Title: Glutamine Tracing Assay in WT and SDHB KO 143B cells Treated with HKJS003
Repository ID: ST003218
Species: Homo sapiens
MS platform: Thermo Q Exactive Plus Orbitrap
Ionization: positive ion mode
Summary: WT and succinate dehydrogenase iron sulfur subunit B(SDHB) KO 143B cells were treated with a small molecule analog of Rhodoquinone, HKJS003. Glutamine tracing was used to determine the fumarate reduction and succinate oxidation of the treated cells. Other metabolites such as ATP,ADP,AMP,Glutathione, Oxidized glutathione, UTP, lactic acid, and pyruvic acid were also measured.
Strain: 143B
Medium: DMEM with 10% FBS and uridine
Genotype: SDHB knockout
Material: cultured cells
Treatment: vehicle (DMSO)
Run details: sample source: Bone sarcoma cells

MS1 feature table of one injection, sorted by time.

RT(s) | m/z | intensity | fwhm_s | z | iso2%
293 | 275.103 | 7.2e4 | 11 | - | -
293 | 104.062 | 6.8e4 | 10 | - | -
294 | 89.055 | 2.5e5 | 9 | - | -
294 | 218.093 | 2.4e5 | 20 | - | -
294 | 119.073 | 1.9e5 | 13 | - | -
294 | 172.076 | 1.6e5 | 11 | - | -
294 | 318.300 | 1.3e5 | 16 | - | -
294 | 387.085 | 1.3e5 | 10 | - | -
294 | 788.613 | 1.2e5 | 17 | - | -
294 | 142.159 | 7.7e4 | 65 | - | -
294 | 209.069 | 7.6e4 | 16 | - | -
294 | 478.147 | 7.0e4 | 13 | - | -
294 | 140.107 | 6.8e4 | 14 | - | -
294 | 346.161 | 6.5e4 | 13 | - | -
294 | 548.297 | 6.2e4 | 9 | - | -
294 | 377.326 | 5.8e4 | 27 | - | -
296 | 760.585 | 4.0e5 | 16 | 1 | -
296 | 178.087 | 2.7e5 | 19 | - | -
296 | 454.120 | 2.5e5 | 16 | 1 | -
296 | 267.059 | 2.4e5 | 11 | - | -
296 | 190.108 | 2.3e5 | 23 | - | -
296 | 102.047 | 2.2e5 | 11 | - | -
296 | 194.085 | 1.9e5 | 19 | - | -
296 | 244.064 | 1.8e5 | 17 | - | -
296 | 196.111 | 1.6e5 | 14 | - | -
296 | 105.070 | 1.4e5 | 14 | - | -
296 | 449.010 | 1.3e5 | 11 | - | -
296 | 128.071 | 1.2e5 | 39 | - | -
296 | 214.065 | 1.1e5 | 19 | - | -
296 | 126.092 | 9.2e4 | 11 | - | -
296 | 160.079 | 8.9e4 | 13 | - | -
296 | 393.206 | 8.8e4 | 169 | - | -
296 | 187.108 | 7.8e4 | 11 | - | -
296 | 106.065 | 6.9e4 | 14 | - | -
296 | 358.227 | 6.8e4 | 37 | - | -
296 | 213.094 | 5.6e4 | 17 | - | -
296 | 782.568 | 4.9e4 | 16 | - | -
297 | 188.068 | 4.6e5 | 14 | - | -
297 | 214.091 | 4.5e5 | 19 | - | -
297 | 123.056 | 3.4e5 | 55 | - | -
297 | 72.081 | 3.1e5 | 22 | - | -
297 | 786.601 | 2.3e5 | 17 | - | -
297 | 222.116 | 2.2e5 | 11 | - | -
297 | 746.605 | 2.1e5 | 17 | - | -
297 | 140.082 | 9.6e4 | 13 | - | -
297 | 475.321 | 9.3e4 | 23 | - | -
297 | 261.121 | 9.0e4 | 47 | - | -
297 | 304.059 | 8.6e4 | 17 | - | -
297 | 404.218 | 8.1e4 | 14 | - | -
297 | 774.637 | 7.4e4 | 13 | - | -
297 | 184.073 | 6.7e4 | 10 | - | -
297 | 144.175 | 5.9e4 | 43 | - | -
297 | 189.123 | 5.8e4 | 68 | - | -
299 | 294.155 | 3.2e5 | 22 | - | -
299 | 226.024 | 1.3e5 | 22 | - | -
299 | 350.121 | 1.1e5 | 17 | - | -
299 | 255.145 | 1.1e5 | 23 | - | -
299 | 144.066 | 8.2e4 | 40 | - | -
299 | 170.097 | 7.3e4 | 89 | - | -
299 | 175.108 | 6.4e4 | 19 | - | -
299 | 351.133 | 5.9e4 | 9 | - | -
299 | 141.102 | 5.7e4 | 23 | - | -
299 | 445.165 | 5.1e4 | 12 | - | -
300 | 229.155 | 2.3e5 | 14 | - | -
300 | 428.276 | 7.8e4 | 46 | - | -
300 | 316.285 | 6.4e4 | 7 | - | -
300 | 476.102 | 6.3e4 | 6 | - | -
300 | 156.102 | 4.7e4 | 23 | - | -
300 | 658.510 | 4.4e4 | 29 | - | -
302 | 113.048 | 1.4e5 | 6 | - | -
302 | 397.111 | 1.3e5 | 20 | - | -
302 | 316.137 | 1.2e5 | 29 | - | -
302 | 262.109 | 5.3e4 | 12 | - | -
302 | 297.243 | 4.4e4 | 9 | - | -
302 | 663.453 | 3.7e4 | 13 | - | -
302 | 118.069 | 3.5e4 | 6 | - | -
302 | 140.069 | 3.4e4 | 20 | - | -
303 | 129.102 | 4.4e5 | 7 | 1 | -
303 | 208.064 | 7.7e4 | 19 | - | -
303 | 118.091 | 5.6e4 | 12 | - | -
303 | 200.128 | 4.1e4 | 13 | - | -
303 | 170.129 | 3.9e4 | 17 | - | -
303 | 140.095 | 3.7e4 | 7 | - | -
303 | 295.158 | 3.5e4 | 12 | - | -
303 | 181.122 | 3.3e4 | 19 | - | -
303 | 137.082 | 2.6e4 | 10 | - | -
304 | 183.088 | 8.2e4 | 16 | - | -
304 | 405.199 | 6.1e4 | 20 | - | -
304 | 263.081 | 5.0e4 | 22 | - | -
304 | 708.512 | 2.3e4 | 13 | - | -
306 | 84.081 | 2.2e5 | 42 | - | -
306 | 250.043 | 9.9e4 | 14 | - | -
306 | 105.045 | 8.4e4 | 16 | - | -
306 | 189.073 | 7.3e4 | 10 | - | -
306 | 289.041 | 5.3e4 | 13 | - | -
306 | 151.086 | 3.3e4 | 6 | - | -
306 | 393.298 | 3.2e4 | 14 | - | -
306 | 104.037 | 2.9e4 | 14 | - | -
306 | 351.330 | 2.7e4 | 9 | - | -
307 | 167.154 | 9.9e4 | 9 | - | -
307 | 206.040 | 3.4e4 | 16 | - | -
307 | 234.185 | 3.2e4 | 12 | - | -
307 | 108.081 | 2.8e4 | 14 | - | -
307 | 141.051 | 2.6e4 | 10 | - | -
307 | 142.098 | 2.6e4 | 6 | - | -
309 | 180.138 | 2.4e4 | 10 | - | -
310 | 200.176 | 2.4e5 | 13 | - | -
310 | 101.108 | 2.0e5 | 119 | - | -
310 | 78.956 | 3.1e4 | 13 | - | -
310 | 126.055 | 2.5e4 | 9 | - | -
312 | 128.954 | 3.5e5 | 12 | - | -
312 | 137.046 | 1.6e5 | 17 | - | -
312 | 144.928 | 1.2e5 | 16 | - | -
312 | 277.199 | 7.6e4 | 92 | - | -
312 | 140.037 | 5.7e4 | 19 | - | -
312 | 132.166 | 2.6e4 | 10 | - | -
313 | 250.080 | 1.6e5 | 14 | - | -
313 | 251.077 | 1.1e5 | 16 | - | -
313 | 139.040 | 8.0e4 | 16 | - | -
313 | 229.095 | 6.3e4 | 14 | - | -
313 | 130.154 | 4.9e4 | 17 | - | -
313 | 455.189 | 4.8e4 | 6 | - | -
313 | 130.123 | 4.7e4 | 42 | - | -
313 | 456.186 | 4.3e4 | 6 | - | -
313 | 134.081 | 3.5e4 | 20 | - | -
313 | 215.077 | 3.5e4 | 16 | - | -
313 | 164.038 | 3.0e4 | 7 | - | -
313 | 319.284 | 2.8e4 | 9 | - | -
315 | 337.144 | 5.2e4 | 39 | - | -
315 | 222.112 | 3.9e4 | 10 | - | -
315 | 266.054 | 3.6e4 | 12 | - | -
315 | 126.103 | 3.2e4 | 7 | - | -
315 | 75.094 | 2.7e4 | 17 | - | -
316 | 154.990 | 1.2e5 | 6 | - | -
316 | 203.103 | 1.0e5 | 20 | - | -
316 | 216.058 | 8.7e4 | 27 | - | -
316 | 118.091 | 5.4e4 | 20 | - | -
316 | 186.076 | 4.1e4 | 27 | - | -
316 | 432.281 | 3.7e4 | 20 | - | -
316 | 212.033 | 2.8e4 | 12 | - | -
316 | 152.017 | 2.7e4 | 9 | - | -
317 | 262.165 | 4.0e5 | 17 | - | -
317 | 132.097 | 3.2e5 | 6 | - | -
317 | 210.114 | 3.1e5 | 20 | - | -
317 | 192.090 | 1.1e5 | 17 | - | -
317 | 103.087 | 4.9e4 | 40 | - | -
317 | 140.127 | 3.9e4 | 10 | - | -
317 | 137.065 | 3.7e4 | 22 | - | -
317 | 131.156 | 3.6e4 | 22 | - | -
317 | 468.390 | 3.4e4 | 20 | - | -
317 | 232.096 | 3.1e4 | 14 | - | -
319 | 136.076 | 2.2e5 | 14 | - | -
319 | 215.158 | 4.6e4 | 36 | - | -
319 | 192.040 | 3.9e4 | 19 | - | -
319 | 174.076 | 2.8e4 | 10 | - | -
319 | 185.117 | 2.7e4 | 16 | - | -
320 | 148.097 | 3.3e5 | 16 | - | -
320 | 132.094 | 2.2e5 | 16 | - | -
320 | 761.588 | 1.3e5 | 24 | - | -
320 | 267.135 | 6.6e4 | 16 | - | -
320 | 100.051 | 5.5e4 | 23 | - | -
320 | 253.056 | 5.5e4 | 9 | - | -
320 | 385.178 | 4.9e4 | 43 | - | -
320 | 264.125 | 4.7e4 | 13 | - | -
320 | 153.091 | 4.3e4 | 22 | - | -
322 | 192.066 | 4.7e5 | 13 | 1 | -
322 | 94.066 | 2.1e5 | 17 | - | -
322 | 154.084 | 2.0e5 | 16 | - | -
322 | 786.600 | 1.6e5 | 20 | - | -
322 | 746.606 | 1.5e5 | 32 | - | -
322 | 132.081 | 1.5e5 | 10 | - | -
322 | 132.117 | 1.2e5 | 11 | - | -
322 | 193.095 | 1.2e5 | 19 | - | -
322 | 132.122 | 1.0e5 | 13 | - | -
322 | 732.553 | 9.5e4 | 9 | - | -
322 | 231.074 | 7.7e4 | 13 | - | -
322 | 127.123 | 6.7e4 | 27 | - | -
322 | 163.133 | 6.3e4 | 13 | - | -
322 | 263.168 | 6.1e4 | 13 | - | -
322 | 142.086 | 6.1e4 | 32 | - | -
322 | 120.045 | 6.1e4 | 13 | - | -
322 | 120.102 | 5.6e4 | 57 | - | -
322 | 774.636 | 4.9e4 | 17 | - | -
322 | 217.092 | 4.8e4 | 26 | - | -
322 | 228.123 | 4.8e4 | 13 | - | -
322 | 439.383 | 4.7e4 | 36 | - | -
322 | 178.118 | 4.3e4 | 7 | - | -
322 | 286.238 | 4.3e4 | 35 | - | -
322 | 398.174 | 4.0e4 | 26 | - | -
322 | 744.590 | 4.0e4 | 13 | - | -
322 | 138.066 | 3.9e4 | 30 | - | -
322 | 377.229 | 3.8e4 | 30 | - | -
322 | 97.065 | 3.2e4 | 13 | - | -
322 | 206.154 | 3.0e4 | 20 | - | -
323 | 107.967 | 1.8e5 | 16 | - | -
323 | 133.094 | 1.2e5 | 23 | - | -
323 | 158.081 | 1.0e5 | 16 | - | -
323 | 133.095 | 9.3e4 | 7 | - | -
323 | 159.113 | 8.8e4 | 60 | - | -
323 | 319.116 | 8.1e4 | 13 | - | -
323 | 253.130 | 6.6e4 | 29 | - | -
323 | 261.043 | 6.1e4 | 16 | - | -
323 | 85.077 | 5.8e4 | 24 | - | -
323 | 272.070 | 5.6e4 | 17 | - | -
323 | 416.261 | 5.3e4 | 14 | - | -
323 | 236.149 | 5.0e4 | 20 | - | -
323 | 212.085 | 5.0e4 | 14 | - | -
323 | 163.087 | 4.7e4 | 9 | - | -
323 | 297.243 | 4.4e4 | 10 | - | -
323 | 137.071 | 4.2e4 | 30 | - | -
325 | 203.082 | 4.2e5 | 14 | - | -
325 | 760.585 | 2.4e5 | 37 | - | -
325 | 141.114 | 1.7e5 | 142 | - | -
325 | 135.103 | 1.1e5 | 9 | - | -
325 | 177.063 | 1.1e5 | 34 | - | -
325 | 236.124 | 9.4e4 | 33 | - | -
325 | 146.060 | 8.9e4 | 14 | - | -
325 | 253.156 | 8.9e4 | 20 | - | -
325 | 150.077 | 7.4e4 | 11 | - | -
325 | 201.087 | 7.0e4 | 10 | - | -
325 | 209.069 | 6.6e4 | 13 | - | -
325 | 113.091 | 6.1e4 | 14 | - | -
325 | 341.098 | 6.0e4 | 17 | - | -
325 | 150.055 | 5.1e4 | 26 | - | -
325 | 122.085 | 5.0e4 | 24 | - | -
325 | 718.574 | 4.7e4 | 22 | - | -
325 | 155.081 | 4.5e4 | 32 | - | -
325 | 280.163 | 4.2e4 | 26 | - | -
325 | 746.566 | 4.1e4 | 27 | - | -
325 | 154.098 | 3.9e4 | 27 | - | -
325 | 205.086 | 3.3e4 | 20 | - | -
326 | 168.077 | 3.2e5 | 17 | - | -
326 | 112.087 | 2.2e5 | 301 | - | -
326 | 210.079 | 1.3e5 | 34 | - | -
326 | 329.142 | 9.4e4 | 19 | - | -
326 | 271.072 | 9.3e4 | 29 | - | -
326 | 326.193 | 7.0e4 | 27 | - | -
326 | 319.055 | 6.2e4 | 27 | - | -
326 | 348.175 | 4.8e4 | 19 | - | -
326 | 129.066 | 4.7e4 | 26 | - | -
326 | 167.107 | 4.3e4 | 32 | - | -
326 | 622.410 | 3.9e4 | 11 | - | -
326 | 208.133 | 3.7e4 | 13 | - | -
326 | 170.129 | 3.4e4 | 14 | - | -
326 | 532.411 | 3.1e4 | 10 | - | -
327 | 144.102 | 3.5e5 | 19 | - | -
327 | 150.066 | 1.4e5 | 7 | - | -
327 | 183.113 | 1.2e5 | 19 | - | -
327 | 747.609 | 6.9e4 | 32 | - | -
327 | 245.150 | 6.1e4 | 22 | - | -
327 | 148.994 | 5.9e4 | 24 | - | -
327 | 387.154 | 5.5e4 | 22 | - | -
327 | 178.119 | 4.7e4 | 13 | - | -
327 | 460.225 | 3.7e4 | 10 | - | -
329 | 175.087 | 1.0e5 | 17 | - | -
329 | 248.104 | 9.1e4 | 13 | - | -
329 | 227.139 | 8.4e4 | 26 | - | -
329 | 223.119 | 4.2e4 | 9 | - | -
330 | 152.057 | 2.1e5 | 6 | - | -
330 | 105.045 | 1.2e5 | 17 | - | -
330 | 388.342 | 7.5e4 | 124 | - | -
330 | 762.593 | 7.0e4 | 26 | - | -
330 | 172.170 | 6.7e4 | 42 | - | -
330 | 126.128 | 4.2e4 | 22 | - | -
330 | 429.198 | 3.5e4 | 11 | - | -
330 | 312.362 | 3.4e4 | 6 | - | -
330 | 432.280 | 3.4e4 | 10 | - | -
332 | 88.058 | 7.3e4 | 16 | - | -
332 | 229.118 | 6.9e4 | 13 | - | -
332 | 758.222 | 6.2e4 | 34 | - | -
332 | 204.085 | 3.7e4 | 14 | - | -
333 | 167.093 | 4.3e5 | 16 | - | -
333 | 270.072 | 2.9e5 | 20 | - | -
333 | 212.054 | 1.5e5 | 9 | - | -
333 | 162.076 | 1.4e5 | 19 | - | -
333 | 165.086 | 9.9e4 | 14 | - | -
333 | 268.104 | 8.5e4 | 30 | - | -
333 | 163.073 | 8.2e4 | 17 | - | -
333 | 122.097 | 7.2e4 | 24 | - | -
333 | 263.133 | 5.2e4 | 40 | - | -
333 | 186.113 | 5.2e4 | 14 | - | -
333 | 145.097 | 5.0e4 | 33 | - | -
333 | 136.112 | 4.8e4 | 27 | - | -
333 | 125.091 | 4.5e4 | 11 | - | -
333 | 141.139 | 3.9e4 | 43 | - | -
335 | 95.061 | 4.3e5 | 267 | - | -
335 | 121.081 | 4.0e5 | 14 | - | -
335 | 208.085 | 4.0e5 | 17 | - | -
335 | 144.982 | 3.9e5 | 78 | - | -
335 | 219.098 | 3.6e5 | 17 | - | -
335 | 170.081 | 2.8e5 | 6 | - | -
335 | 271.166 | 2.3e5 | 14 | - | -
335 | 177.090 | 1.8e5 | 19 | - | -
335 | 335.106 | 1.4e5 | 19 | - | -
335 | 198.088 | 1.3e5 | 14 | - | -
335 | 152.071 | 1.2e5 | 10 | - | -
335 | 202.108 | 1.2e5 | 17 | - | -
335 | 135.067 | 1.2e5 | 16 | - | -
335 | 139.988 | 7.4e4 | 22 | - | -
335 | 313.176 | 6.7e4 | 44 | - | -
335 | 266.062 | 6.0e4 | 19 | - | -
335 | 115.070 | 5.6e4 | 10 | - | -
335 | 141.102 | 4.5e4 | 9 | - | -
335 | 126.055 | 4.4e4 | 9 | - | -
335 | 170.118 | 4.4e4 | 39 | - | -
335 | 262.111 | 4.2e4 | 19 | - | -
335 | 286.046 | 3.3e4 | 9 | - | -
336 | 225.105 | 3.9e5 | 17 | - | -
336 | 208.098 | 2.9e5 | 19 | - | -
336 | 152.057 | 2.8e5 | 9 | - | -
336 | 76.076 | 2.5e5 | 16 | - | -
336 | 204.112 | 2.3e5 | 13 | - | -
336 | 241.080 | 2.3e5 | 16 | - | -
336 | 247.087 | 2.1e5 | 19 | - | -
336 | 290.086 | 1.9e5 | 14 | - | -
336 | 204.132 | 1.8e5 | 13 | - | -
336 | 225.111 | 1.4e5 | 14 | - | -
336 | 164.071 | 7.5e4 | 10 | - | -
336 | 207.133 | 5.7e4 | 9 | - | -
336 | 125.038 | 5.0e4 | 23 | - | -
337 | 85.029 | 3.6e5 | 9 | - | -
337 | 239.106 | 1.6e5 | 13 | - | -
337 | 357.203 | 1.4e5 | 19 | - | -
337 | 135.061 | 1.0e5 | 16 | - | -
337 | 169.097 | 7.6e4 | 20 | - | -
337 | 179.100 | 7.2e4 | 17 | - | -
337 | 306.060 | 6.2e4 | 13 | - | -
337 | 102.111 | 5.2e4 | 17 | - | -
337 | 168.066 | 3.6e4 | 10 | - | -
339 | 132.112 | 2.4e5 | 10 | - | -
339 | 180.028 | 2.3e5 | 14 | - | -
339 | 167.154 | 1.1e5 | 9 | - | -
339 | 269.088 | 7.3e4 | 13 | - | -
339 | 174.113 | 7.0e4 | 23 | - | -
339 | 247.093 | 6.4e4 | 16 | - | -
339 | 424.363 | 6.0e4 | 46 | - | -
339 | 88.052 | 5.5e4 | 13 | - | -
339 | 112.095 | 5.5e4 | 11 | - | -
339 | 297.242 | 5.4e4 | 17 | - | -
339 | 98.060 | 5.3e4 | 49 | - | -
339 | 183.149 | 4.5e4 | 37 | - | -
340 | 137.046 | 4.7e5 | 16 | - | -
340 | 132.113 | 1.6e5 | 16 | - | -
340 | 132.118 | 1.3e5 | 13 | - | -
340 | 139.040 | 1.3e5 | 9 | - | -
340 | 205.121 | 1.2e5 | 9 | - | -
340 | 200.049 | 1.2e5 | 17 | - | -
340 | 82.066 | 1.0e5 | 19 | - | -
340 | 214.099 | 1.0e5 | 33 | - | -
340 | 105.074 | 5.5e4 | 43 | - | -
340 | 140.127 | 5.0e4 | 13 | - | -
340 | 502.410 | 4.9e4 | 21 | - | -
342 | 220.118 | 4.6e5 | 6 | - | -
342 | 291.070 | 3.7e5 | 16 | 1 | 34
342 | 85.029 | 3.5e5 | 10 | - | -
342 | 194.085 | 2.5e5 | 40 | - | -
342 | 307.044 | 2.1e5 | 14 | - | -
342 | 132.151 | 1.2e5 | 16 | - | -
342 | 204.137 | 1.1e5 | 14 | - | -
342 | 132.123 | 9.4e4 | 9 | - | -
342 | 174.014 | 9.0e4 | 16 | - | -
342 | 145.050 | 8.9e4 | 14 | - | -
342 | 115.076 | 7.2e4 | 14 | - | -
342 | 70.074 | 5.6e4 | 10 | - | -
342 | 140.107 | 5.2e4 | 16 | - | -
342 | 74.095 | 4.8e4 | 10 | - | -
342 | 83.086 | 3.9e4 | 11 | - | -
343 | 144.982 | 4.0e5 | 95 | - | -
343 | 118.082 | 4.0e5 | 11 | - | -
343 | 84.081 | 3.1e5 | 13 | - | -
343 | 118.080 | 2.9e5 | 16 | - | -
343 | 132.110 | 2.4e5 | 11 | - | -
343 | 132.116 | 2.0e5 | 7 | - | -
343 | 132.086 | 1.9e5 | 9 | - | -
343 | 370.234 | 1.7e5 | 10 | - | -
343 | 132.053 | 1.4e5 | 16 | - | -
343 | 150.051 | 1.2e5 | 14 | - | -
343 | 140.037 | 1.2e5 | 11 | - | -
343 | 300.121 | 1.2e5 | 16 | - | -
343 | 118.072 | 1.1e5 | 14 | - | -
343 | 205.120 | 9.7e4 | 19 | - | -
343 | 127.087 | 9.6e4 | 101 | - | -
343 | 703.575 | 8.3e4 | 10 | - | -
343 | 213.149 | 4.9e4 | 66 | - | -
345 | 86.099 | 3.4e5 | 10 | - | -
345 | 79.042 | 1.8e5 | 21 | - | -
345 | 118.098 | 1.1e5 | 11 | - | -
345 | 118.045 | 1.0e5 | 16 | - | -
345 | 787.603 | 9.0e4 | 7 | - | -
345 | 371.163 | 8.5e4 | 135 | - | -
345 | 219.080 | 8.3e4 | 16 | - | -
345 | 240.124 | 7.3e4 | 23 | - | -
345 | 138.091 | 6.5e4 | 50 | - | -
345 | 148.043 | 4.8e4 | 11 | - | -
345 | 110.097 | 4.5e4 | 11 | - | -
346 | 106.087 | 1.3e5 | 20 | - | -
346 | 357.147 | 1.0e5 | 115 | - | -
347 | 158.097 | 2.4e5 | 119 | - | -
347 | 172.040 | 2.2e5 | 11 | - | -
347 | 206.095 | 1.6e5 | 16 | - | -
